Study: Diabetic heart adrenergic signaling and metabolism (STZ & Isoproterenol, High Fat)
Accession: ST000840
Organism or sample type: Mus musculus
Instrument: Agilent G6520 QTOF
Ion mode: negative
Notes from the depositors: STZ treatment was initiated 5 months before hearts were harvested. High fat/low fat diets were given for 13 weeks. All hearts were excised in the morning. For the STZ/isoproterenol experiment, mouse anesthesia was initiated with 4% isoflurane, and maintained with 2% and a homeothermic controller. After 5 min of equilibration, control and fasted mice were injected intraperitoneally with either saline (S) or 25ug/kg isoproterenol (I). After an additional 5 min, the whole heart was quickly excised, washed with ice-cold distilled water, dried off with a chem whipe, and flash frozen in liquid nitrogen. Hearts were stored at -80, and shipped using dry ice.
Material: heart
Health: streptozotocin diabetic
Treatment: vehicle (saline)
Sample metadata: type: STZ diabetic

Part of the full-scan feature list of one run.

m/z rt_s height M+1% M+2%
698.067 1298 1.0e3 - -
1082.043 1298 8.6e2 56 -
1065.079 1299 3.7e3 46 22
739.022 1299 3.5e3 36 13
719.029 1299 2.3e3 - -
466.973 1299 2.3e3 - -
420.954 1299 1.1e3 - -
588.933 1299 1.1e3 - -
510.960 1300 1.9e3 27 -
357.073 1300 1.3e3 - -
761.003 1300 8.1e2 - -
267.060 1301 1.8e3 - -
350.032 1301 1.7e3 - -
640.915 1301 1.5e3 - -
428.963 1301 1.1e3 - -
505.976 1301 1.0e3 - -
449.994 1301 8.7e2 - -
426.977 1302 3.0e3 - -
1087.057 1302 1.4e3 - -
138.971 1302 1.4e3 - -
96.963 1303 1.6e3 - -
373.018 1304 1.2e3 - -
385.981 1305 1.8e3 - -
524.924 1307 2.0e3 33 19
386.979 1307 1.4e3 - -
192.900 1308 2.8e3 - -
135.886 1308 2.0e3 - -
132.893 1308 9.8e2 - -
274.868 1310 4.5e3 15 -
159.883 1310 2.6e3 - -
426.968 1310 2.6e3 - -
137.883 1310 8.3e2 - -
270.877 1311 1.7e3 - -
350.035 1311 8.1e2 - -
428.819 1312 1.3e3 - -
174.893 1312 8.1e2 - -
357.061 1313 1.4e3 - -
156.935 1313 1.1e3 - -
286.899 1316 2.8e3 - -
637.090 1316 2.0e3 22 -
388.977 1316 1.5e3 - -
303.070 1317 2.4e3 - -
114.996 1317 1.5e3 - -
155.037 1318 4.8e3 - -
202.023 1318 3.3e3 18 -
427.036 1318 1.6e3 - -
96.003 1318 1.5e3 - -
173.047 1318 1.3e3 - -
646.091 1318 1.3e3 - -
124.000 1318 9.9e2 - -
132.022 1319 4.4e3 - -
279.998 1319 2.7e3 31 -
168.020 1319 2.3e3 - -
331.062 1319 2.3e3 - -
325.092 1319 1.9e3 - -
227.055 1319 1.6e3 - -
311.036 1320 1.9e3 - -
397.984 1321 1.9e3 - -
331.559 1321 1.1e3 - -
619.099 1321 8.3e2 - -
684.111 1322 2.0e3 31 65
513.969 1322 1.7e3 31 -
346.042 1322 8.2e2 - -
369.546 1323 9.0e2 - -
262.993 1325 1.6e3 - -
189.030 1325 1.1e3 - -
294.872 1325 8.4e2 - -
275.004 1327 1.4e3 - -
116.951 1327 9.5e2 - -
603.941 1327 8.2e2 - -
116.954 1329 1.1e3 - -
665.043 1330 3.3e3 25 13
292.878 1330 3.2e3 - -
312.891 1330 1.6e3 - -
366.874 1330 9.1e2 - -
234.910 1331 3.7e3 10 -
233.912 1331 3.6e3 - -
332.012 1331 1.1e3 - -
208.923 1332 4.3e3 - -
306.061 1332 2.5e3 - -
210.919 1332 2.0e3 - -
198.943 1332 1.9e3 - -
214.903 1332 1.9e3 - -
260.906 1332 9.9e2 - -
364.873 1333 2.0e3 - -
310.887 1333 1.8e3 - -
314.893 1333 1.1e3 - -
293.876 1334 9.1e2 - -
203.044 1334 8.7e2 - -
157.004 1335 1.9e3 - -
138.932 1335 1.2e3 - -
386.969 1337 3.5e3 26 -
308.995 1337 3.3e3 - -
579.004 1337 2.1e3 - -
385.973 1337 1.0e3 - -
125.016 1339 2.6e3 - -
154.984 1342 2.0e3 - -
300.001 1342 8.2e2 - -
451.930 1344 1.7e3 - -
300.999 1345 2.9e3 - -
410.064 1345 1.3e3 - -
412.063 1345 1.1e3 - -
116.018 1346 4.2e3 - -
87.003 1346 2.5e3 - -
425.074 1346 2.0e3 - -
248.966 1346 8.7e2 - -
212.990 1347 2.0e3 - -
449.933 1347 1.6e3 - -
134.029 1347 9.6e2 - -
378.974 1348 4.4e3 - -
411.059 1348 4.1e3 - -
67.014 1348 1.1e3 - -
619.996 1349 3.9e3 26 -
147.021 1349 3.5e3 - -
764.017 1349 1.3e3 43 -
111.096 1349 8.5e2 - -
300.002 1349 8.2e2 - -
85.023 1350 2.4e3 - -
377.976 1351 1.2e3 - -
452.927 1351 1.1e3 - -
374.954 1352 4.5e3 - -
116.955 1354 1.6e3 - -
528.904 1355 1.1e3 - -
461.253 1356 8.4e2 - -
260.904 1356 8.4e2 - -
983.965 1357 1.2e3 - -
184.975 1358 1.7e3 - -
206.957 1358 8.7e2 - -
176.035 1359 8.3e2 - -
116.949 1362 1.2e3 - -
260.908 1362 8.6e2 - -
196.965 1365 1.3e3 - -
274.868 1366 9.5e2 - -
433.277 1367 1.3e3 - -
194.899 1368 3.3e3 - -
168.981 1370 2.0e3 - -
324.930 1371 1.1e3 - -
283.250 1372 1.1e3 - -
332.846 1373 8.6e2 - -
210.920 1374 2.0e3 - -
366.871 1375 1.3e3 - -
1121.982 1375 1.1e3 - -
294.878 1375 8.1e2 - -
272.870 1376 2.8e3 - -
194.901 1378 2.9e3 - -
260.905 1378 1.0e3 - -
228.999 1379 1.6e3 - -
194.898 1381 3.0e3 - -
259.908 1382 1.3e3 - -
156.937 1384 1.2e3 - -
176.034 1384 8.5e2 - -
283.251 1389 1.0e3 - -
350.844 1389 9.4e2 - -
156.933 1393 1.4e3 - -
294.875 1393 1.0e3 - -
324.922 1394 2.8e3 - -
402.974 1394 1.4e3 - -
168.972 1395 3.0e3 - -
78.954 1395 1.7e3 - -
402.898 1395 1.7e3 - -
150.962 1396 1.6e3 - -
314.892 1399 1.1e3 - -
196.893 1402 1.9e3 - -
311.891 1402 9.0e2 - -
352.843 1403 9.8e2 - -
287.898 1404 1.3e3 - -
338.880 1404 1.2e3 - -
194.901 1405 3.0e3 - -
259.908 1405 1.2e3 - -
293.878 1406 1.0e3 - -
366.872 1407 1.0e3 - -
398.845 1409 8.4e2 - -
234.910 1411 3.6e3 - -
418.093 1412 1.7e3 - -
214.903 1414 2.0e3 - -
440.854 1415 1.1e3 - -
260.907 1416 1.1e3 - -
289.893 1417 9.4e2 - -
194.900 1419 2.3e3 - -
370.852 1422 8.5e2 - -
314.890 1424 9.4e2 - -
330.900 1427 8.3e2 - -
174.944 1428 2.2e3 - -
116.955 1428 1.3e3 - -
196.893 1429 1.4e3 - -
311.894 1431 8.8e2 - -
433.278 1432 9.4e2 - -
366.875 1433 1.2e3 - -
398.993 1435 9.0e2 - -
306.062 1439 2.5e3 - -
534.788 1440 1.3e3 49 -
194.900 1441 3.3e3 - -
294.979 1441 1.0e3 - -
505.951 1441 1.0e3 - -
229.000 1442 1.5e3 - -
158.915 1442 1.3e3 - -
294.875 1442 1.2e3 - -
603.937 1442 1.0e3 - -
368.984 1442 1.0e3 - -
853.021 1442 9.9e2 - -
503.979 1443 4.1e3 22 -
463.958 1443 3.0e3 - -
346.041 1443 2.0e3 - -
407.994 1443 1.6e3 - -
343.980 1443 1.3e3 - -
529.970 1443 1.2e3 - -
291.073 1443 1.2e3 - -
525.959 1443 1.2e3 31 -
350.844 1443 9.5e2 - -
1040.001 1443 8.6e2 - -
293.879 1443 8.3e2 - -
262.992 1444 4.4e3 16 -
396.847 1444 3.4e3 43 31
581.952 1444 2.2e3 - -
474.823 1444 2.1e3 39 -
485.957 1444 1.6e3 - -
469.964 1444 1.6e3 - -
111.001 1444 9.7e2 - -
352.843 1445 1.0e3 - -
412.808 1445 9.5e2 - -
456.811 1446 9.4e2 - -
395.851 1449 1.1e3 - -
338.973 1450 4.2e3 - -
360.954 1450 9.1e2 - -
344.993 1451 1.9e3 - -
440.852 1453 1.0e3 - -
287.899 1454 1.1e3 - -
293.880 1457 8.8e2 - -
366.873 1461 9.5e2 - -
260.906 1463 1.2e3 - -
330.901 1463 1.1e3 - -
314.890 1464 9.9e2 - -
398.841 1467 9.2e2 - -
350.841 1470 8.1e2 - -
318.873 1471 8.6e2 - -
156.937 1472 1.3e3 - -
194.897 1473 2.5e3 - -
274.867 1474 1.8e3 - -
194.924 1475 1.8e3 - -
347.027 1475 8.4e2 - -
290.483 1476 3.2e3 37 -
346.039 1476 2.9e3 - -
269.505 1476 2.3e3 19 -
293.877 1476 1.3e3 - -
338.972 1476 9.0e2 56 -
433.276 1476 8.7e2 - -
134.038 1477 4.1e3 - -
299.487 1477 2.1e3 40 -
382.084 1477 2.0e3 36 -
206.057 1477 1.7e3 - -
306.060 1477 1.4e3 - -
294.876 1477 1.3e3 - -
329.471 1477 1.1e3 - -
347.482 1477 8.6e2 - -
172.514 1478 2.7e3 - -
500.002 1478 2.4e3 - -
581.974 1478 1.4e3 - -
352.841 1478 1.3e3 - -
599.986 1478 1.2e3 39 -
251.497 1478 9.3e2 - -
522.011 1479 3.6e3 29 -
338.476 1479 2.7e3 35 -
266.076 1479 1.4e3 - -
506.006 1479 1.0e3 - -
377.461 1479 9.0e2 - -
342.467 1479 8.2e2 - -
350.845 1480 9.8e2 - -
283.250 1481 1.2e3 - -
78.953 1481 1.0e3 - -
114.997 1481 9.5e2 - -
330.905 1481 9.0e2 - -
310.887 1482 2.2e3 - -
370.852 1482 1.1e3 - -
314.890 1490 1.0e3 - -
338.881 1492 1.2e3 - -
136.928 1493 4.2e3 - -
233.033 1496 8.5e2 - -
330.900 1497 9.7e2 - -
366.872 1497 9.1e2 - -
194.909 1500 2.0e3 - -
335.886 1505 1.6e3 - -
314.892 1507 1.1e3 - -
260.905 1508 1.1e3 - -
156.937 1512 1.3e3 - -
196.894 1515 1.9e3 - -
229.000 1515 8.3e2 - -
441.998 1518 1.4e3 - -
314.892 1523 9.1e2 - -
350.843 1523 8.6e2 - -
343.983 1523 8.3e2 - -
194.895 1525 1.8e3 - -
194.925 1525 1.5e3 - -
176.035 1525 8.4e2 - -
293.876 1527 1.2e3 - -
398.847 1529 8.8e2 - -
330.898 1530 1.0e3 - -
938.963 1530 8.7e2 - -
312.892 1531 2.5e3 - -
335.886 1533 1.7e3 - -
318.870 1533 1.0e3 - -
366.871 1533 9.8e2 - -
398.845 1536 8.5e2 - -
116.953 1538 1.8e3 - -
337.883 1538 1.7e3 - -
440.853 1538 1.4e3 - -
260.904 1538 1.0e3 - -
230.903 1540 8.1e2 - -
364.873 1544 1.9e3 - -
338.879 1546 1.3e3 - -
176.035 1546 1.1e3 - -
380.886 1548 8.7e2 - -
330.903 1549 1.0e3 - -
287.897 1551 1.4e3 - -
233.030 1553 8.8e2 - -
370.851 1553 8.5e2 - -
274.867 1554 1.5e3 - -
230.904 1555 8.6e2 - -
766.077 1556 9.4e2 - -
259.908 1559 1.7e3 - -
330.900 1559 1.1e3 - -
314.890 1560 1.1e3 - -
293.877 1563 1.1e3 - -
398.844 1563 9.4e2 - -
332.842 1563 9.3e2 - -
744.056 1564 2.1e3 32 -
371.520 1564 1.1e3 46 -
156.937 1565 1.2e3 - -
766.068 1567 1.1e3 - -
350.841 1567 9.4e2 - -
534.787 1567 8.2e2 - -
395.851 1568 8.6e2 - -
311.892 1569 1.2e3 - -
194.895 1570 2.3e3 - -
257.911 1570 2.0e3 - -
447.984 1570 1.8e3 - -
198.944 1571 2.2e3 - -
306.062 1571 1.6e3 - -
372.954 1571 1.5e3 - -
338.883 1571 1.1e3 - -
194.924 1573 1.8e3 - -
155.937 1576 1.6e3 - -
260.906 1578 1.2e3 - -
173.947 1579 2.0e3 - -
294.875 1579 1.0e3 - -
505.968 1581 4.1e3 14 -
230.905 1581 8.6e2 - -
274.868 1582 1.2e3 - -
318.873 1584 8.7e2 - -
138.931 1585 9.0e2 - -
233.032 1585 8.3e2 - -
527.946 1586 9.5e2 - -
372.957 1589 9.1e2 - -
176.034 1589 8.8e2 - -
258.972 1590 2.3e3 - -
210.919 1595 2.6e3 - -
214.903 1595 2.2e3 - -
503.257 1595 1.1e3 - -
488.248 1595 8.4e2 - -
259.907 1596 1.6e3 - -
432.244 1596 1.3e3 - -
473.268 1596 9.4e2 - -
675.327 1596 8.8e2 - -
462.248 1598 8.9e2 - -
607.350 1599 1.3e3 - -
635.336 1599 1.1e3 - -
174.945 1600 1.8e3 - -
448.248 1600 8.5e2 - -
501.252 1600 8.3e2 - -
671.327 1601 8.9e2 - -
587.290 1601 8.3e2 - -
700.354 1601 8.2e2 - -
233.912 1602 4.0e3 - -
617.327 1602 1.4e3 - -
473.258 1602 1.2e3 - -
661.342 1602 1.0e3 - -
505.260 1602 8.4e2 - -
423.256 1602 8.4e2 - -
725.350 1602 8.4e2 - -
619.322 1602 8.3e2 - -
488.265 1602 8.2e2 - -
609.334 1602 8.1e2 - -
673.335 1603 1.2e3 55 75
268.888 1603 1.1e3 - -
434.278 1603 1.0e3 - -
637.322 1603 8.5e2 49 -
156.937 1604 1.2e3 - -
711.325 1604 8.4e2 - -
565.302 1604 8.4e2 - -
294.980 1604 8.2e2 - -
489.261 1605 1.5e3 - -
591.308 1605 1.3e3 53 -
581.341 1605 1.2e3 - -
434.275 1605 1.2e3 - -
515.267 1605 9.9e2 - -
727.343 1605 9.7e2 - -
435.266 1605 9.5e2 - -
433.277 1606 4.1e3 - -
601.297 1606 1.8e3 - -
416.252 1606 1.5e3 - -
475.278 1606 1.4e3 - -
